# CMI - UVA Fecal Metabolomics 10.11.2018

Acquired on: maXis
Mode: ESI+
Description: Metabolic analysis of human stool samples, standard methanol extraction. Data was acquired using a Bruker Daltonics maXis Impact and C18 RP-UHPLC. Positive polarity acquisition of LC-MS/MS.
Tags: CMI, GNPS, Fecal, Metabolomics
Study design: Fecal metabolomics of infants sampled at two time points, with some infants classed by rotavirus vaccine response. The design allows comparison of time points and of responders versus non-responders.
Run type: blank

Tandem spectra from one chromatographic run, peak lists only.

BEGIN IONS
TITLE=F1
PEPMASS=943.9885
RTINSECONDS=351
944.0010 999
351.0117 183
165.0509 178
517.2800 178
194.0302 169
758.6136 169
86.0974 160
439.8391 150
193.1118 145
353.3120 131
371.2688 127
540.9611 127
801.8235 127
378.8295 122
901.4957 122
774.8064 117
253.1341 113
308.0117 113
443.1674 113
844.0154 113
361.2888 103
820.2528 103
860.9761 103
252.9293 98
576.7403 98
921.8273 98
645.2753 94
735.6898 94
830.5898 94
517.0444 89
941.0778 89
722.4949 80
294.0076 75
440.7719 66
870.8918 66
END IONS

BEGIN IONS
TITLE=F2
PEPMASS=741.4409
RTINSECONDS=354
741.4401 999
738.5053 313
227.1215 128
409.3627 108
558.9683 98
197.8693 94
488.0724 90
294.7839 73
297.2159 73
109.1026 71
511.2485 71
115.0347 67
137.0824 67
359.2037 67
519.9572 67
697.3908 67
338.3927 65
486.2940 65
737.4922 63
737.4129 61
202.0100 59
539.1770 59
151.0210 57
292.2708 57
176.9882 55
451.2306 55
469.1134 53
168.0108 51
218.8350 51
295.1614 51
608.0960 51
661.1332 51
176.0371 49
275.9369 49
387.2479 49
355.0825 45
END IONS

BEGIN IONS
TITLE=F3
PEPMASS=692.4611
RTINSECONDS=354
692.4531 999
121.0649 215
320.8228 203
186.9749 199
155.0762 175
229.9263 171
123.0791 158
315.1855 158
461.1528 158
149.0956 154
453.3017 154
447.2155 150
381.0699 146
476.8770 146
526.1189 146
119.0549 142
393.3612 142
170.0543 138
176.9845 134
307.0801 134
649.2654 134
91.0604 126
205.1057 126
274.9477 126
419.1840 126
507.8938 126
217.1706 118
234.1942 118
277.2138 118
469.7757 118
535.3118 118
233.1870 114
249.1319 114
290.2060 110
322.2400 110
626.0289 110
END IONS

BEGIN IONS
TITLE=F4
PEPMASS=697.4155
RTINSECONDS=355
697.4164 999
693.4750 95
694.4867 77
447.2179 68
695.4767 55
592.6295 44
303.2012 39
81.0351 38
323.9424 36
287.1103 34
641.4756 34
375.1813 33
577.0789 33
222.9783 31
573.1859 31
170.1047 31
449.1698 30
126.0281 28
231.0987 28
297.7886 27
199.0565 26
231.0121 26
291.8322 26
694.5273 26
175.1016 25
340.9503 25
435.8358 25
635.9417 25
269.1498 24
271.1559 24
408.9929 24
464.2247 24
513.6779 24
576.7166 24
175.0044 23
196.9695 23
END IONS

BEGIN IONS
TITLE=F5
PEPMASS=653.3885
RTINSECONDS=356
653.3887 999
650.4500 112
337.1066 67
338.1064 45
89.0597 37
347.8816 33
548.9308 29
97.0649 28
308.0462 28
184.0791 27
649.4479 26
265.1044 25
193.0872 24
371.0826 22
497.3087 22
524.9217 22
604.3959 22
306.7419 22
315.1705 22
321.2213 22
335.7960 22
338.8578 20
582.2820 20
247.1172 20
548.1217 20
545.9504 19
560.9679 19
326.1866 19
499.4534 19
532.6696 19
511.6667 18
556.6974 18
565.7244 18
130.8875 18
442.0675 18
509.0046 18
END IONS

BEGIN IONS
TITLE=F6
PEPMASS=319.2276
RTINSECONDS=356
319.2235 999
204.8768 134
266.8981 124
235.1367 121
83.0891 104
230.8817 84
254.0044 67
205.8497 54
END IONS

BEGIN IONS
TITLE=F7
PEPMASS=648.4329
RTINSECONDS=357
648.4333 999
603.3987 201
604.4136 171
191.1119 142
147.0786 114
293.1606 112
234.1966 104
247.9712 92
351.0292 87
133.0852 85
203.0372 83
233.0827 83
313.7695 83
256.9272 79
210.9926 77
568.8297 77
589.8871 77
176.0799 75
253.0175 75
395.9798 75
115.0551 73
329.9424 73
455.1141 73
467.6747 73
601.0955 73
83.0189 71
209.1203 71
335.1601 71
109.0661 69
253.1486 67
315.2113 67
327.1747 67
77.0388 65
259.2169 65
432.2925 65
233.1911 63
END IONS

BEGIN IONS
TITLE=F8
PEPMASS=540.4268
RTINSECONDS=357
540.4210 999
283.2639 710
340.3220 492
284.2684 353
102.0931 218
507.5034 161
498.4951 142
295.1169 140
438.5011 111
247.9352 109
128.1184 104
454.7959 102
371.2353 99
97.0653 92
464.1864 92
321.2017 90
388.8872 90
369.0963 88
103.0932 85
171.0451 83
184.9429 78
84.0864 76
181.0861 76
280.8661 73
239.9475 71
342.3229 71
368.6953 71
401.2463 71
178.1138 69
444.7621 69
266.8180 66
400.7736 66
402.8286 66
136.0790 64
219.9394 64
207.9265 62
END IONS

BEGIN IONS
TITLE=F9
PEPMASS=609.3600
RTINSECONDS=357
609.3629 999
606.4301 78
271.1212 69
285.2495 58
165.0855 54
183.0608 48
121.0989 46
258.1027 45
258.1368 45
607.4421 44
140.8974 41
296.9098 41
301.9102 40
111.0409 38
140.9799 38
233.1922 38
250.0930 38
595.1353 38
186.0810 37
498.2401 37
542.2448 36
305.8802 35
372.1554 35
416.3565 35
148.0049 34
287.1197 34
563.3538 34
322.8741 33
123.0454 32
200.0289 32
361.0849 32
337.1187 31
483.9503 31
263.1227 29
359.2042 29
145.9981 28
END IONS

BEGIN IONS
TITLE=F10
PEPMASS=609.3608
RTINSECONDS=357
609.3622 999
606.4143 72
97.0613 35
383.8611 33
271.1152 30
338.1008 29
478.9159 29
252.0927 28
82.0188 27
478.9862 26
154.9321 25
228.1343 25
175.0249 24
534.8773 24
337.1161 23
465.1221 23
202.0427 23
449.0128 22
595.2662 22
315.3092 21
140.0438 21
513.9408 21
111.0409 20
301.1473 20
607.3616 20
300.1298 19
367.2852 19
105.0099 18
159.0637 18
489.7771 18
199.0613 18
229.0990 18
211.1279 17
304.1897 17
475.8642 17
522.7729 17
END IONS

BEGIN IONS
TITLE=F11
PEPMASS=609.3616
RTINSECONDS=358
609.3619 999
401.9475 33
186.8525 30
464.7676 24
547.0015 24
153.1247 24
126.0684 23
401.2684 22
198.8736 22
523.1616 22
413.2270 21
564.6313 21
199.1031 20
454.8255 20
607.3354 20
140.0444 19
205.1036 19
607.4555 19
127.9553 19
213.9432 19
359.1729 19
404.9939 19
466.0886 19
228.9041 18
141.0499 17
243.0894 17
305.8205 17
309.6626 17
419.2149 17
563.3550 17
492.7035 17
224.8881 16
320.1383 16
110.0324 16
214.1187 16
129.0744 15
END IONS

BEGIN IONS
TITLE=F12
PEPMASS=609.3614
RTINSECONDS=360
609.3571 999
214.0838 174
210.9846 121
451.2317 119
306.8981 113
207.0306 110
132.0068 108
375.1543 108
445.1249 102
137.0982 97
425.8195 94
155.0649 88
413.1083 86
525.1657 86
368.0005 83
399.8867 77
273.7878 75
475.2057 75
125.0338 72
159.0360 72
563.3511 72
260.9157 69
359.1690 69
306.9245 66
242.9384 61
343.0199 61
607.4219 58
270.9024 55
345.1118 52
491.2945 52
606.3824 52
425.1560 50
561.3878 50
570.9795 50
572.9486 47
233.1894 41
END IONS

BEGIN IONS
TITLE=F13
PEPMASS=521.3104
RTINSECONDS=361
521.3108 999
292.8411 107
498.9993 77
160.9490 66
127.1473 64
250.2197 61
429.0980 61
214.9081 60
243.1238 60
460.9411 60
468.7768 60
151.0753 57
195.0369 54
278.9422 54
337.1802 54
359.8270 54
209.9887 52
246.9229 51
149.1308 49
207.1391 49
228.0614 49
233.0830 49
337.0970 49
430.1208 49
449.2186 46
467.6795 46
199.0599 44
418.7998 44
350.0872 43
435.0896 43
439.5325 43
518.3660 43
421.2686 40
421.8304 40
186.9452 35
408.9858 35
END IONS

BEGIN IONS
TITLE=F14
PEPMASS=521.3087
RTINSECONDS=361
521.3107 999
507.5045 106
519.3104 75
409.1853 67
102.0067 61
153.0559 60
199.0535 56
391.4091 55
395.4622 55
308.9110 53
452.1768 53
472.1761 53
310.3630 52
170.0611 50
238.0188 49
212.8409 48
82.0736 46
508.0223 46
441.3105 45
442.4886 45
111.0776 44
386.3178 44
389.2748 44
300.9667 42
165.0894 41
308.2216 41
501.8297 41
399.0684 40
183.0634 38
337.1064 35
381.8950 34
289.1739 33
303.0648 33
181.0869 31
202.9236 31
220.1414 31
END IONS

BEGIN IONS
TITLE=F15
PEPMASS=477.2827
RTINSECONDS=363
477.2814 999
214.0830 123
291.9678 108
197.9350 106
191.8703 103
118.0833 101
251.0508 101
254.1984 98
132.9923 96
155.9418 96
272.9144 96
174.9315 93
231.9469 93
475.3316 93
275.0055 91
286.8357 83
287.8559 81
374.9551 81
119.9594 79
207.8049 79
266.8311 79
116.9723 71
148.1691 71
143.0800 69
374.7802 69
418.9944 69
149.8655 59
451.1651 56
218.0099 54
161.0129 47
426.8174 47
454.2497 47
474.3433 47
338.0713 42
419.2927 42
418.6802 39
END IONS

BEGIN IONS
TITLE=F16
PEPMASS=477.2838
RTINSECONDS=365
477.2854 999
347.0023 153
344.9814 147
474.3503 123
146.9980 115
161.0966 107
248.0274 107
405.0156 104
295.0662 102
426.7665 96
278.7758 94
347.8305 91
475.3039 91
169.0005 88
178.1141 88
248.0703 88
403.2445 88
225.2293 86
327.0306 86
143.0022 83
240.8756 80
180.9338 78
281.0533 78
301.0241 78
164.9954 75
277.1744 75
414.9352 75
291.8650 72
431.1928 72
475.2705 67
272.1192 64
366.1400 64
417.2951 59
80.9473 46
276.9160 46
441.1909 46
END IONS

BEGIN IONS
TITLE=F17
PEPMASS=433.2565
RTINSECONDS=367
433.2581 999
431.2842 164
373.1867 152
262.8876 139
191.1225 127
232.9133 124
89.0618 114
192.9111 114
375.3082 108
101.0612 105
397.9872 105
195.0496 102
125.0223 99
366.8604 93
411.8368 90
184.9830 87
340.9026 87
374.3480 84
195.1470 80
394.2090 74
201.9063 71
282.9375 65
327.9883 65
337.2978 65
201.0409 59
214.9809 56
193.0140 53
340.1417 53
END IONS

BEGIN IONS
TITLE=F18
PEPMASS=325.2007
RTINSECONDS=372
325.2014 999
95.0165 101
115.9641 98
279.9123 75
179.8503 52
309.2667 52
85.1024 47
149.1108 45
198.7964 42
285.0966 42
138.1337 39
210.8950 39
141.0724 37
283.0510 36
153.0086 35
247.8952 35
294.9118 35
201.9986 33
231.0408 33
269.1457 32
230.8727 32
117.9634 29
238.8931 29
200.8629 28
281.9061 26
323.2471 26
165.9639 24
217.9478 24
287.2279 23
266.1488 21
253.9146 19
259.8926 15
77.0064 13
END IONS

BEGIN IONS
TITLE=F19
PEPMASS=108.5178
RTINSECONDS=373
87.0037 999
96.0083 383
106.0167 242
98.0107 173
100.0149 166
88.0049 119
107.0133 116
105.0128 113
105.0389 113
83.9976 88
END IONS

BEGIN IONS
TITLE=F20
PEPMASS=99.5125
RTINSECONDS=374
97.0099 999
88.0044 585
87.0044 558
85.0218 229
98.0072 212
96.0087 168
78.9983 154
86.9840 150
97.0301 133
89.0031 65
END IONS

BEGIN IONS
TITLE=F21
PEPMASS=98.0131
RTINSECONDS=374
88.0056 999
87.0042 908
95.0096 606
77.0010 500
96.0068 212
END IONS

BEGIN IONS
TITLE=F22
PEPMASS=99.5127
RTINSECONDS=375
97.0092 999
88.0047 459
98.0086 355
96.0082 134
94.9421 131
89.0012 111
97.0825 90
END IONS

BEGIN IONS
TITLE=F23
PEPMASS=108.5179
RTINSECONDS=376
87.0040 999
97.0129 562
96.0162 368
107.0157 343
76.0169 331
99.0157 281
98.1336 269
88.0573 262
98.0170 262
105.0145 244
95.0143 219
79.0565 187
79.0007 156
END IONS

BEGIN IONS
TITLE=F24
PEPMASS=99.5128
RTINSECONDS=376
88.0049 999
97.0103 849
78.9983 286
98.0079 269
88.0257 198
87.0040 191
97.9547 153
96.0114 136
79.9982 116
84.9467 112
92.9492 89
END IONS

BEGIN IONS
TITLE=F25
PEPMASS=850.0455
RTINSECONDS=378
808.0045 999
808.9962 216
245.9471 185
182.9707 93
319.9372 87
206.9131 86
471.9535 73
807.8295 73
675.9874 72
789.9866 68
583.9846 65
135.9252 63
148.9622 61
340.9779 59
431.9604 57
812.4694 57
115.0764 56
378.9371 56
192.9416 54
342.9287 52
850.0576 52
239.0629 50
692.4060 50
135.0030 49
200.1644 47
165.0601 46
220.9775 46
224.9309 45
275.9293 45
807.9134 45
164.9586 43
614.5502 43
169.9397 42
256.8882 42
228.9104 41
300.2072 41
END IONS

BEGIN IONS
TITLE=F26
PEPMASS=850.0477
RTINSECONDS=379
808.0006 999
808.9860 129
227.9254 124
810.0148 69
319.9333 61
583.9696 60
675.9934 53
695.9772 49
111.0091 48
675.9692 46
451.9320 45
655.9811 44
161.9659 41
614.8685 40
184.8910 39
164.9599 38
270.0523 38
345.9964 38
721.0381 38
97.0645 36
185.9499 36
152.0821 34
389.9285 34
544.9798 34
776.4155 34
193.9998 33
225.1227 33
383.9131 33
733.6870 33
187.9428 32
257.9377 32
807.7646 32
168.9474 31
175.9851 31
534.0171 31
593.2939 31
END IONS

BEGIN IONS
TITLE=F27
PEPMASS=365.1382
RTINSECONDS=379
365.1375 999
213.8942 151
149.0141 113
183.0533 101
160.0043 98
336.0156 98
273.9036 92
235.0714 89
342.1466 83
363.2935 83
115.9607 68
249.8689 68
307.2137 65
172.9223 50
227.8913 39
END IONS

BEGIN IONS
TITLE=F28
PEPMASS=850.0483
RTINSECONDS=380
807.9990 999
809.0092 298
675.9848 183
245.9410 133
319.9332 89
809.9954 78
850.0588 74
348.9756 70
655.9828 68
153.0023 66
348.7250 54
411.9612 53
481.7783 52
182.9648 50
228.9108 50
105.0697 49
140.0693 48
511.7899 48
195.0333 46
248.9154 46
647.2969 45
99.0095 43
684.9841 43
783.8351 42
226.9820 41
267.9372 41
155.0004 40
258.9637 40
254.9694 39
440.0478 39
494.0006 39
595.9034 39
207.9270 38
753.5929 37
309.1607 36
359.9476 36
END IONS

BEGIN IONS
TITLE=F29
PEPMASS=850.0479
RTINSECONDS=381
808.0033 999
809.0016 170
850.0526 129
675.9756 106
809.9958 85
297.9296 73
227.9198 65
317.9466 62
243.9399 53
225.9372 52
563.9629 48
247.9294 46
138.0556 45
450.1669 45
245.0134 42
299.9234 42
471.9628 40
129.0559 39
193.0822 39
228.9029 39
289.7165 38
433.3354 38
147.0127 37
167.9356 37
185.9428 37
76.0376 36
175.9896 36
253.1036 35
287.9485 35
431.9127 35
432.0886 35
505.9423 35
560.8821 35
655.9809 35
345.2302 34
828.3274 34
END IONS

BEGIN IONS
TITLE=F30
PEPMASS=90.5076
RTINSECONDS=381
89.0012 999
88.0236 823
87.0052 482
76.0154 376
END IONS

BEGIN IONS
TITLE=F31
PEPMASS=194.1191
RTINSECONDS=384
194.1217 999
144.9847 166
156.8911 158
137.0961 154
97.0518 150
140.9294 138
164.9809 138
151.9092 126
85.8737 122
135.0855 118
137.0562 118
151.1135 114
107.0446 102
136.9107 53
96.9932 49
END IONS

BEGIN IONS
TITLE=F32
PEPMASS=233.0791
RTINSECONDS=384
233.0814 999
161.1308 133
172.9661 113
194.9674 111
197.0205 111
229.1491 100
115.9633 97
105.0342 91
167.0571 91
187.9631 91
174.1010 83
192.9953 80
131.9296 77
148.9764 69
175.0341 66
182.9607 66
156.0309 64
159.9020 55
END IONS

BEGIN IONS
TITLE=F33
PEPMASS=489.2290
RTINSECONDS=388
105.0700 999
106.0748 136
119.0542 121
249.1116 100
487.1240 62
215.0611 47
487.3654 47
233.0587 46
475.0721 46
250.1182 44
81.0312 43
219.8966 41
75.9376 40
238.0556 40
248.9312 39
269.1354 39
341.0645 39
92.0507 38
402.6945 35
269.7479 33
338.8919 33
95.0500 32
168.9475 32
206.9369 32
286.7972 32
239.1042 30
255.2349 29
358.8538 28
419.9373 28
82.0372 27
133.9293 27
403.1118 27
184.8940 24
428.7655 24
157.0755 23
152.9300 22
END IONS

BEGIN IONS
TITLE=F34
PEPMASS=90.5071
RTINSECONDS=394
87.0031 999
78.9992 970
88.0034 942
88.5014 628
END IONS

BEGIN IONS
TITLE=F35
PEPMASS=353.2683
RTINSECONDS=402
353.2722 999
75.0262 138
349.3139 132
131.0926 83
255.9325 83
313.2956 79
143.0215 77
102.0418 75
127.1501 75
151.1135 75
154.0590 75
331.2229 73
243.8893 69
97.0461 67
99.0422 65
181.0780 65
117.0725 63
293.8396 63
201.0425 61
314.3011 61
315.3028 59
331.2987 59
193.0815 57
211.1981 55
263.8494 55
333.8772 55
272.8886 53
169.0232 51
351.1901 49
215.9796 47
338.3405 34
314.9109 32
324.0209 32
164.1141 28
83.0797 22
END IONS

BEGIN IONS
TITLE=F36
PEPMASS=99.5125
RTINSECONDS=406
97.0092 999
88.0038 690
79.0002 178
98.0078 148
96.0090 121
96.0323 78
89.0011 66
88.0673 62
88.1079 62
97.9525 47
END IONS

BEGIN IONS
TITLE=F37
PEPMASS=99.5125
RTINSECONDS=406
97.0099 999
88.0043 412
96.0077 62
84.9860 44
END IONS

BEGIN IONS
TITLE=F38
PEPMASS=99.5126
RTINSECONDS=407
97.0098 999
88.0049 820
98.0063 264
87.0042 145
79.9978 105
88.9479 78
78.9976 69
89.0040 67
96.0089 65
75.9351 61
END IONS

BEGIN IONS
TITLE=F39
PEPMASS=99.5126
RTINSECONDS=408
97.0100 999
88.0035 290
98.0077 172
78.9993 166
89.0023 107
88.0734 79
83.9967 52
97.9146 39
END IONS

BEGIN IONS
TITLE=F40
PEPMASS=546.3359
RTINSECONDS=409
375.1746 999
263.0481 870
431.2369 844
319.1125 832
487.2974 567
433.2510 183
376.1846 176
320.9164 173
432.2368 173
505.3064 170
488.3038 154
183.1843 151
251.1241 145
151.9930 135
115.9632 132
77.0043 126
271.8763 123
449.2776 123
282.3414 120
544.2814 120
228.9153 117
117.9637 113
419.9460 113
537.0018 113
137.0625 110
245.0375 110
337.0941 110
361.7123 110
82.9417 107
101.0576 104
355.7743 104
445.6648 104
338.0894 98
412.7653 98
212.9290 95
295.1129 95
END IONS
